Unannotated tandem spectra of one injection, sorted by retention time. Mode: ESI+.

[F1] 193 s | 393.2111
BEGIN PEAKS
133.0881; 43.0
151.1068; 33.0
161.1142; 32.6
163.0716; 100.0
177.0902; 66.9
177.1076; 35.2
207.0977; 81.7
228.1223; 27.0
255.1287; 23.5
269.1335; 29.6
271.1469; 22.2
283.1482; 48.7
295.1833; 29.1
323.1436; 31.7
331.1731; 49.1
349.1390; 31.7
360.1975; 42.6
366.7415; 21.3
END PEAKS

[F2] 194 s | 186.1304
BEGIN PEAKS
99.0625; 10.5
100.9320; 17.1
103.0570; 15.3
127.0928; 16.1
128.9550; 17.7
130.0688; 18.7
143.9660; 16.1
144.0840; 15.1
145.1098; 51.9
146.1036; 44.5
147.0849; 14.7
155.0259; 23.5
159.1257; 19.1
162.1029; 12.7
163.1143; 100.0
164.1169; 25.8
181.1302; 14.5
186.1296; 74.6
END PEAKS

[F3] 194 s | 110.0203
BEGIN PEAKS
99.0134; 100.0
99.9728; 11.7
110.0233; 79.5
END PEAKS

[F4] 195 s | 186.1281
BEGIN PEAKS
97.9917; 7.9
109.0627; 8.3
127.0905; 11.6
128.9504; 7.8
130.1221; 11.8
145.1098; 11.8
146.1092; 7.1
161.9933; 10.4
162.9701; 8.8
163.1148; 100.0
163.9367; 2.5
164.1187; 9.2
165.1095; 10.1
167.1051; 7.4
169.0163; 10.2
181.9525; 9.9
186.1252; 44.2
END PEAKS

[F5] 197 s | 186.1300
BEGIN PEAKS
77.0050; 19.6
80.9388; 26.6
119.9474; 19.6
128.9643; 21.8
143.9565; 20.3
145.1041; 87.6
145.9283; 44.3
156.0631; 12.7
161.9749; 30.7
163.1146; 94.0
164.1143; 24.7
172.7856; 4.1
172.9525; 27.9
179.9861; 34.5
181.1208; 22.8
181.9590; 20.3
186.1315; 100.0
END PEAKS

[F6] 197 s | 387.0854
BEGIN PEAKS
107.0461; 10.5
139.0157; 9.8
165.0671; 9.8
178.0775; 11.9
179.0799; 14.9
179.1055; 14.3
187.0146; 10.0
193.1016; 21.4
196.0438; 9.7
205.0674; 13.8
211.0607; 9.8
215.0951; 10.7
295.1389; 12.0
347.1430; 9.7
350.0493; 21.4
351.0570; 14.2
363.2256; 11.9
387.0840; 100.0
END PEAKS

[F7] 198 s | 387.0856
BEGIN PEAKS
105.0713; 5.5
109.0108; 6.7
135.1209; 6.1
139.0252; 9.0
178.0812; 7.8
187.0231; 5.1
192.0832; 5.1
194.1045; 5.3
264.1202; 7.0
295.1865; 4.9
305.1339; 6.9
323.1485; 8.7
330.1204; 7.7
337.1696; 6.3
341.8466; 6.8
385.0707; 6.8
385.1527; 6.9
387.0827; 100.0
END PEAKS

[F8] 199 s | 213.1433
BEGIN PEAKS
111.0342; 14.0
125.9817; 9.0
129.0429; 6.1
155.1076; 6.5
157.0221; 4.5
178.0910; 7.3
195.1378; 5.9
213.1403; 100.0
END PEAKS

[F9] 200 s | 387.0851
BEGIN PEAKS
107.0506; 12.9
141.0265; 7.1
155.0154; 7.1
167.0167; 7.3
178.0624; 7.2
183.0065; 14.2
184.0484; 6.4
194.1023; 7.0
202.0338; 7.8
229.0158; 6.2
235.1321; 8.8
241.0650; 6.7
288.0878; 9.4
312.0784; 6.6
323.0320; 6.2
385.2134; 8.6
385.3492; 13.4
387.0868; 100.0
END PEAKS

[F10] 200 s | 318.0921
BEGIN PEAKS
123.1177; 12.1
168.0255; 12.0
181.0823; 12.8
187.0218; 26.4
212.8869; 10.5
216.0467; 100.0
216.0977; 9.7
225.1091; 8.9
226.0523; 19.7
245.0653; 10.2
246.0553; 35.7
246.1210; 8.2
247.0656; 21.2
248.0530; 8.4
255.0249; 13.1
276.9331; 9.5
308.8932; 10.7
313.0317; 8.8
END PEAKS

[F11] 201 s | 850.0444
BEGIN PEAKS
228.1211; 28.2
318.9195; 14.2
335.0644; 13.4
340.0763; 16.8
412.9111; 13.7
431.9376; 14.5
472.9484; 27.6
532.9998; 20.2
670.0765; 22.5
675.9773; 18.6
687.0171; 25.1
715.9931; 15.5
737.4523; 14.0
805.0137; 12.4
807.9987; 100.0
808.9759; 24.5
830.9322; 19.4
850.0376; 52.4
END PEAKS

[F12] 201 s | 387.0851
BEGIN PEAKS
131.0642; 9.1
139.0208; 18.3
155.0120; 5.8
167.0139; 20.5
184.0440; 5.8
193.0964; 6.1
194.1027; 3.9
196.0409; 5.0
210.9922; 4.8
251.0502; 4.2
275.0795; 4.4
306.0968; 7.3
310.2166; 6.5
310.8960; 4.1
323.1439; 4.4
332.0454; 4.5
351.0508; 4.3
387.0833; 100.0
END PEAKS

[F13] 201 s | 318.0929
BEGIN PEAKS
147.9769; 10.0
159.0012; 14.6
163.0729; 11.9
166.9794; 10.2
167.0131; 34.7
169.0086; 10.3
181.0876; 10.5
191.0406; 9.5
216.0480; 100.0
226.0547; 29.4
227.0758; 11.3
239.1268; 10.2
240.1242; 24.4
246.0571; 67.9
251.0123; 8.9
258.0603; 27.9
301.1596; 9.1
318.0960; 34.3
END PEAKS

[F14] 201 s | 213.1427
BEGIN PEAKS
145.0436; 7.2
173.0516; 7.8
190.0028; 8.1
195.1340; 12.4
195.1929; 2.9
199.1080; 6.9
213.1410; 100.0
END PEAKS

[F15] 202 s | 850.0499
BEGIN PEAKS
236.9540; 20.2
282.8796; 14.5
288.0357; 17.6
340.0729; 13.8
349.0327; 15.2
349.9801; 14.3
363.9141; 15.7
383.0023; 21.6
410.9427; 27.3
480.9916; 20.7
550.9818; 14.5
551.4221; 17.8
629.9574; 18.8
646.9932; 16.1
655.9692; 18.8
808.0009; 100.0
809.0124; 26.6
850.0513; 29.7
END PEAKS

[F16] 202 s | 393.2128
BEGIN PEAKS
99.0420; 8.1
163.0694; 48.9
207.0944; 22.9
208.1037; 24.7
225.1076; 29.2
225.1436; 37.7
231.9740; 40.8
255.1207; 26.0
262.0570; 26.5
283.1147; 31.8
295.1948; 28.7
327.1046; 9.9
329.1707; 32.3
331.2180; 29.2
333.0656; 100.0
334.1651; 20.2
347.1735; 15.7
END PEAKS

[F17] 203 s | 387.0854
BEGIN PEAKS
139.0247; 24.6
167.0173; 21.3
178.0799; 12.6
187.0191; 8.9
191.0921; 14.1
193.1021; 16.3
196.0441; 6.5
207.1052; 11.4
211.0496; 7.9
257.0602; 10.9
286.0744; 14.3
312.8696; 10.0
323.1396; 9.6
350.0459; 19.6
351.0500; 7.9
371.0304; 6.2
385.1857; 10.6
387.0835; 100.0
END PEAKS

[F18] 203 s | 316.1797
BEGIN PEAKS
115.0763; 4.8
145.1355; 3.7
163.0470; 3.7
163.0734; 97.2
177.0862; 20.0
179.1050; 3.2
207.1011; 19.5
208.0998; 4.7
209.1104; 9.7
213.1609; 4.7
239.1241; 100.0
240.1260; 19.0
257.1537; 3.8
258.0217; 3.8
258.0552; 3.9
258.0975; 4.7
261.9747; 3.9
296.1833; 4.1
END PEAKS

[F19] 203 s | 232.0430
BEGIN PEAKS
103.0508; 21.9
104.0623; 27.1
131.0620; 39.7
135.1147; 22.3
149.9397; 17.8
167.0154; 100.0
168.0542; 28.8
169.1578; 18.2
190.9615; 18.2
192.0683; 21.9
212.0413; 49.7
230.0483; 86.3
END PEAKS

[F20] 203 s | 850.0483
BEGIN PEAKS
199.1046; 12.3
226.1104; 10.7
246.9157; 9.7
534.1182; 13.5
608.8993; 9.7
616.2636; 9.5
618.9189; 15.3
653.1115; 11.6
663.9566; 17.0
675.9614; 14.5
676.0291; 11.1
678.8832; 11.1
682.0532; 11.1
807.9984; 100.0
808.9242; 9.7
808.9690; 19.4
809.0213; 34.3
850.0436; 37.6
END PEAKS

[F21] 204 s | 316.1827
BEGIN PEAKS
161.0925; 11.5
163.0715; 100.0
177.0633; 12.7
177.0821; 10.4
178.0869; 8.7
207.0940; 11.0
239.1247; 63.8
241.1238; 12.8
280.8563; 6.5
283.1462; 7.4
289.0137; 3.4
292.7910; 4.4
314.0812; 9.6
END PEAKS

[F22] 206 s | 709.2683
BEGIN PEAKS
241.1403; 21.6
261.0977; 19.0
293.2104; 18.4
325.1565; 28.0
333.0637; 41.5
337.1554; 100.0
368.1835; 25.4
370.9945; 20.2
388.9718; 22.8
399.1989; 93.1
401.9545; 18.2
421.2711; 18.7
423.9753; 21.9
513.1393; 19.6
517.1132; 19.6
628.9703; 24.5
659.6893; 17.9
706.7086; 23.9
END PEAKS

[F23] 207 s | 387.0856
BEGIN PEAKS
105.0679; 1.6
107.0504; 3.7
139.0228; 9.1
155.0152; 8.1
166.0307; 3.6
167.0150; 10.7
180.0923; 3.0
183.0197; 2.1
187.0211; 5.2
190.0786; 1.4
193.0993; 7.5
194.1063; 4.6
196.0419; 2.1
212.0321; 1.6
286.0845; 4.7
307.1016; 1.7
350.0551; 4.1
387.0844; 100.0
END PEAKS

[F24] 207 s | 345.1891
BEGIN PEAKS
121.0957; 5.3
163.0261; 5.1
163.0713; 40.5
164.0901; 4.6
177.0875; 70.5
178.0971; 5.5
189.0245; 4.1
203.1805; 4.0
207.1006; 100.0
208.0998; 7.2
239.1256; 37.1
253.1458; 16.3
269.1383; 41.6
281.0542; 4.7
282.0427; 4.1
283.1544; 22.1
284.1539; 9.7
287.1432; 4.6
END PEAKS

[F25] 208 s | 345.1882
BEGIN PEAKS
99.0395; 10.0
163.0708; 75.6
163.0953; 11.5
171.0986; 10.0
177.0878; 100.0
207.0988; 43.4
207.1277; 10.4
218.9587; 10.5
225.1028; 11.1
227.1635; 10.0
239.1277; 29.2
261.8728; 10.8
269.1350; 37.4
270.1366; 12.4
283.1485; 23.7
290.1806; 10.5
321.9858; 16.2
343.1879; 14.0
END PEAKS

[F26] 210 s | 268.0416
BEGIN PEAKS
109.0999; 11.1
171.0729; 2.6
185.0087; 15.6
186.8939; 9.4
195.1738; 7.2
207.1139; 3.7
237.0766; 7.5
268.0387; 100.0
END PEAKS

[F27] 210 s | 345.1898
BEGIN PEAKS
137.1324; 18.8
163.0751; 100.0
168.0125; 21.0
177.0871; 60.8
178.0920; 31.4
189.0057; 18.5
207.0980; 29.7
224.9451; 18.5
239.1205; 23.3
239.1617; 4.5
285.1407; 15.7
313.1460; 17.7
321.0251; 20.7
328.2557; 21.9
END PEAKS

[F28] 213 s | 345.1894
BEGIN PEAKS
100.0633; 17.3
100.0745; 13.6
101.0681; 13.2
163.0756; 49.4
164.0690; 16.5
177.0910; 51.2
178.0928; 13.6
189.0196; 16.3
207.0975; 100.0
209.1131; 12.8
220.9710; 12.8
227.0916; 20.7
239.1233; 32.5
239.1418; 23.4
269.1317; 54.7
283.1496; 23.6
286.1148; 13.8
343.2903; 14.8
END PEAKS

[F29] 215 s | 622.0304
BEGIN PEAKS
186.9666; 5.3
254.9253; 4.7
269.9362; 3.9
290.9283; 3.2
292.9187; 3.6
329.9523; 5.5
338.1081; 3.1
349.9644; 5.2
391.9839; 5.6
393.9702; 3.2
413.9667; 3.3
427.9892; 3.9
476.0005; 3.9
531.1081; 4.6
540.0009; 10.3
558.0173; 7.6
582.9725; 4.8
622.0322; 100.0
END PEAKS

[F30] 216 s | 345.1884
BEGIN PEAKS
100.0772; 54.3
163.0768; 18.4
169.0301; 23.0
177.0877; 62.3
201.0173; 14.8
204.0463; 15.1
207.0981; 47.9
237.1792; 20.0
239.1158; 22.6
245.1659; 14.4
253.1818; 18.0
269.1342; 20.4
274.0319; 14.4
283.1463; 27.7
285.0652; 18.8
286.0893; 100.0
287.1002; 42.3
325.2338; 14.2
END PEAKS

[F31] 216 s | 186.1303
BEGIN PEAKS
84.9467; 14.1
99.0602; 8.6
127.0926; 10.7
130.1180; 12.2
145.1006; 36.0
146.1063; 14.3
151.1119; 16.7
163.1161; 100.0
164.1090; 16.7
168.1006; 12.9
181.9460; 10.5
END PEAKS

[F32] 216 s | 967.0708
BEGIN PEAKS
250.9203; 2.3
328.0070; 3.7
367.1141; 2.2
447.6949; 3.1
474.8755; 2.3
543.9744; 2.6
563.9742; 3.8
566.9633; 2.6
658.9666; 2.2
677.9781; 6.4
678.9967; 2.4
686.9351; 2.3
789.9996; 10.4
791.0059; 2.9
922.0089; 100.0
922.1522; 3.5
923.0115; 10.4
924.0214; 5.1
END PEAKS

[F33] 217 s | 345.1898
BEGIN PEAKS
100.0777; 30.0
113.0610; 17.1
163.0747; 48.1
177.0872; 66.5
204.0446; 27.0
207.0968; 100.0
208.1028; 44.7
216.9816; 33.4
218.0843; 23.9
239.1194; 25.9
256.9437; 30.7
269.1399; 25.9
270.1336; 19.8
283.1507; 19.8
286.1088; 18.8
302.8064; 32.1
321.0140; 21.8
329.1819; 28.7
END PEAKS

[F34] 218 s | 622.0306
BEGIN PEAKS
167.9342; 3.9
225.9002; 3.8
225.9314; 4.0
228.9174; 4.6
267.9421; 4.9
274.9351; 6.5
279.0841; 9.4
285.9512; 4.2
290.9240; 3.8
304.9305; 5.4
315.0214; 3.9
331.9587; 7.3
351.9613; 4.8
377.8940; 4.4
393.9694; 10.2
413.9828; 5.4
540.0026; 9.4
622.0284; 100.0
END PEAKS

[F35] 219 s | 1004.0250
BEGIN PEAKS
228.1214; 15.0
303.0654; 7.8
321.1642; 9.1
400.9284; 13.3
464.8923; 6.6
513.8801; 7.5
537.9149; 8.8
541.6705; 9.8
547.0856; 6.7
685.5459; 7.2
690.8155; 7.5
713.8776; 6.4
907.0596; 9.5
944.0038; 100.0
944.1349; 8.4
945.0019; 28.1
950.7596; 6.9
961.8102; 7.8
END PEAKS

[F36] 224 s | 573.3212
BEGIN PEAKS
165.0818; 7.9
177.0896; 41.4
195.0944; 14.2
207.0995; 45.0
208.1024; 11.2
237.1052; 7.1
253.1403; 12.4
260.9355; 7.5
283.1543; 63.6
284.1479; 16.8
285.1599; 8.4
301.1666; 6.5
315.1762; 100.0
316.1835; 25.0
317.1781; 6.0
359.1999; 6.2
363.9864; 6.6
541.2951; 28.3
END PEAKS

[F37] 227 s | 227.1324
BEGIN PEAKS
136.0857; 34.8
169.0826; 55.5
173.0925; 37.9
184.9718; 30.0
185.0029; 39.6
185.1482; 15.4
186.9554; 30.8
191.1059; 38.8
207.9807; 30.8
211.1335; 25.1
227.1285; 100.0
END PEAKS

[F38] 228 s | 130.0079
BEGIN PEAKS
88.9543; 31.9
88.9801; 47.2
112.0095; 31.0
130.0073; 100.0
END PEAKS

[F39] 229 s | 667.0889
BEGIN PEAKS
310.9178; 8.0
326.2235; 17.7
329.9720; 10.5
351.9740; 13.4
352.9316; 12.0
359.9403; 9.9
373.9686; 9.9
393.9780; 9.7
394.0265; 11.5
399.1927; 13.4
415.9955; 19.8
441.1518; 11.8
477.9930; 22.9
478.9975; 17.1
514.2156; 11.7
598.7761; 11.7
622.0322; 100.0
623.0464; 16.7
END PEAKS

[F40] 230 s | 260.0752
BEGIN PEAKS
107.0114; 4.5
131.0548; 9.5
166.0303; 7.5
167.0154; 31.0
168.0184; 8.2
176.1010; 14.8
177.1617; 7.7
184.0414; 10.5
187.0058; 8.4
187.0223; 8.0
204.1034; 10.0
218.9009; 9.3
240.0544; 16.0
241.0634; 9.3
244.1146; 8.7
258.0803; 16.9
260.0740; 100.0
END PEAKS

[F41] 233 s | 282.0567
BEGIN PEAKS
123.1208; 13.9
177.0891; 100.0
178.0904; 14.3
180.8222; 15.1
183.0966; 22.3
205.9713; 22.1
207.0978; 96.3
208.0925; 13.2
208.1591; 4.5
219.0670; 14.1
265.1196; 8.9
280.1004; 18.6
280.2371; 6.9
282.0567; 35.7
END PEAKS

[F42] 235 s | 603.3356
BEGIN PEAKS
155.1059; 27.3
163.0735; 29.2
177.0854; 36.8
207.0993; 100.0
241.1329; 36.8
271.1620; 43.9
282.0915; 32.4
283.1521; 58.5
307.0203; 37.5
315.1811; 70.4
359.2070; 34.0
413.2082; 54.2
512.0388; 32.0
515.0353; 36.4
523.1192; 32.0
528.9684; 54.9
539.2888; 47.4
571.3077; 64.0
END PEAKS

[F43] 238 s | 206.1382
BEGIN PEAKS
76.0764; 13.1
103.0672; 3.4
188.1287; 20.7
206.1411; 100.0
END PEAKS

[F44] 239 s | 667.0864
BEGIN PEAKS
170.9820; 9.1
229.9206; 7.3
289.9704; 10.5
295.1892; 6.0
330.9342; 7.4
393.9742; 6.1
399.0026; 8.2
418.9897; 9.0
425.1489; 6.7
466.9643; 6.6
484.0326; 7.6
506.2250; 5.9
529.2571; 6.0
558.0218; 6.0
563.6293; 7.8
618.0045; 11.7
622.0262; 100.0
623.0463; 13.2
END PEAKS

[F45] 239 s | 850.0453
BEGIN PEAKS
201.1172; 19.9
225.9377; 19.2
228.1178; 17.5
245.9340; 13.0
255.9392; 23.3
337.2265; 14.1
339.9405; 15.1
451.9545; 17.0
550.0234; 22.3
563.9557; 14.1
603.3281; 13.0
634.8375; 17.7
716.6793; 21.3
736.6268; 16.3
752.6445; 14.4
807.9983; 100.0
809.0145; 22.3
850.0538; 58.1
END PEAKS

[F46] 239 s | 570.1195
BEGIN PEAKS
89.0611; 8.7
107.0524; 8.0
193.1032; 11.2
196.0395; 12.0
196.0987; 9.6
203.0916; 7.1
210.0167; 9.1
230.0974; 6.8
263.9115; 9.0
268.9141; 6.6
276.0665; 6.9
350.0181; 6.9
358.8092; 7.1
367.0765; 8.4
413.2060; 8.5
504.9893; 7.9
512.1062; 7.5
570.1191; 100.0
END PEAKS

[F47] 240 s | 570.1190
BEGIN PEAKS
103.0622; 22.4
115.9571; 20.1
123.0247; 10.8
139.0224; 28.2
141.0124; 14.5
187.0254; 12.3
204.0459; 9.9
207.0965; 11.6
282.9043; 9.9
301.1671; 10.9
315.1642; 9.5
323.2253; 12.5
352.8987; 15.7
418.2490; 10.9
471.8190; 10.2
497.9979; 10.6
548.0048; 15.5
570.1241; 100.0
END PEAKS

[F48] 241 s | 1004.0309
BEGIN PEAKS
331.2059; 15.2
419.2138; 17.3
487.7790; 13.7
497.7389; 14.7
514.8369; 12.9
636.1206; 9.5
703.8870; 20.4
717.8724; 10.6
808.8560; 14.7
825.1862; 15.0
833.5756; 14.7
851.8604; 10.8
852.7512; 15.5
944.0010; 100.0
944.4506; 16.5
944.9953; 33.0
947.0137; 11.3
955.7551; 12.4
END PEAKS

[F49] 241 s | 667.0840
BEGIN PEAKS
205.0789; 13.8
223.1357; 22.3
267.9340; 12.7
274.0952; 14.7
282.9095; 13.3
294.9138; 17.3
306.8856; 12.7
331.9662; 13.6
336.2340; 13.1
337.7077; 12.3
339.0542; 14.0
378.8117; 14.0
393.9749; 13.4
470.7502; 12.9
482.7533; 12.9
574.1640; 12.2
576.4476; 16.9
622.0292; 100.0
END PEAKS

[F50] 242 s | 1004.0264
BEGIN PEAKS
83.0174; 12.5
354.1454; 8.5
359.1933; 8.4
397.8368; 8.0
445.9205; 8.1
501.1827; 6.5
747.9357; 16.1
748.6248; 6.3
776.9197; 8.5
792.5078; 6.9
800.8435; 11.5
892.0115; 7.1
943.9868; 100.0
944.9856; 10.6
945.9973; 6.2
949.2133; 8.4
958.0029; 6.6
971.0633; 6.5
END PEAKS

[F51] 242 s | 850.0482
BEGIN PEAKS
227.1054; 14.4
234.9729; 19.5
248.0117; 16.9
288.0010; 23.5
291.8347; 21.6
305.2446; 12.7
319.9359; 20.0
369.2296; 17.2
409.9702; 17.9
443.2338; 33.4
563.9816; 16.9
576.8028; 13.2
793.2571; 14.8
794.8767; 13.2
808.0042; 100.0
808.1061; 13.6
817.1484; 16.0
846.1488; 20.7
END PEAKS

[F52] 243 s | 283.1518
BEGIN PEAKS
112.0378; 17.5
151.1579; 14.6
177.0866; 100.0
177.1202; 16.2
177.8749; 6.5
177.9649; 13.5
191.0100; 6.7
207.0997; 81.7
207.1429; 25.4
222.0734; 15.0
242.9456; 16.2
264.9009; 17.9
277.8540; 12.5
END PEAKS

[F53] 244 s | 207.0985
BEGIN PEAKS
84.9618; 100.0
125.9901; 36.5
177.0796; 65.4
200.8107; 16.3
END PEAKS

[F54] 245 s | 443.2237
BEGIN PEAKS
133.0887; 6.3
143.0124; 4.8
177.0933; 4.7
247.9589; 4.7
258.0634; 5.4
262.1122; 5.0
337.1576; 8.8
357.1068; 2.2
381.1895; 9.2
383.2065; 5.4
385.2650; 9.4
391.9643; 3.6
400.9981; 4.4
413.2034; 6.3
414.2284; 4.1
425.3124; 4.7
429.1328; 3.2
443.2179; 100.0
END PEAKS

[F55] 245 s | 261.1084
BEGIN PEAKS
203.1001; 8.8
204.0524; 14.8
215.8892; 10.3
219.9319; 6.9
239.1173; 14.4
241.0859; 8.1
261.1076; 100.0
END PEAKS

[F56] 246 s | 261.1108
BEGIN PEAKS
102.0444; 10.2
137.0973; 6.4
167.0215; 9.5
186.8734; 7.8
197.0063; 5.2
202.9121; 8.4
204.8846; 5.3
237.9613; 8.3
244.9598; 4.2
259.0583; 12.5
261.1093; 100.0
END PEAKS

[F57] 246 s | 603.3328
BEGIN PEAKS
163.0724; 64.2
177.0874; 41.6
195.0978; 61.9
207.1066; 23.7
212.0352; 29.6
239.1245; 52.1
253.1378; 20.6
279.1192; 24.5
283.1504; 100.0
313.1688; 23.7
359.2094; 27.2
469.7732; 21.0
505.0917; 30.0
509.2727; 34.3
524.0070; 28.0
558.2316; 29.2
559.2555; 26.5
583.0363; 34.3
END PEAKS

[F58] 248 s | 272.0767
BEGIN PEAKS
107.0835; 9.3
109.0980; 9.0
131.0638; 16.3
136.0751; 6.9
165.0885; 7.9
166.0397; 20.6
167.0168; 51.0
170.0887; 10.4
187.0241; 9.9
188.1063; 19.5
204.1082; 6.7
210.0623; 9.0
212.0331; 7.8
248.9025; 8.7
252.0691; 19.3
254.9294; 10.0
270.0801; 33.0
272.0776; 100.0
END PEAKS

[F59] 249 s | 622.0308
BEGIN PEAKS
182.9701; 4.0
190.9295; 4.2
213.9196; 5.8
215.1058; 3.9
227.9270; 4.3
228.1175; 4.1
229.9193; 9.7
250.9058; 4.1
274.9317; 7.3
331.9545; 15.3
354.9590; 4.1
394.9526; 4.0
428.0526; 5.0
477.9840; 5.5
508.6097; 4.4
540.0057; 12.5
558.0167; 7.2
622.0316; 100.0
END PEAKS

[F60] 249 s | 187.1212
BEGIN PEAKS
119.9752; 30.2
158.9237; 23.1
163.1146; 100.0
163.9409; 18.9
164.1150; 18.1
171.1028; 34.5
END PEAKS

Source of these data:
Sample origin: Homo sapiens
Acquired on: maXis
Run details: dentition stage: Primary; material: saliva; clinical group: healthy, caries free; method: C18 reverse phase, ESI positive, maXis; extract: methanol-water (4:1)
Study: Children Saliva
Tags: Saliva Childhood Caries Health
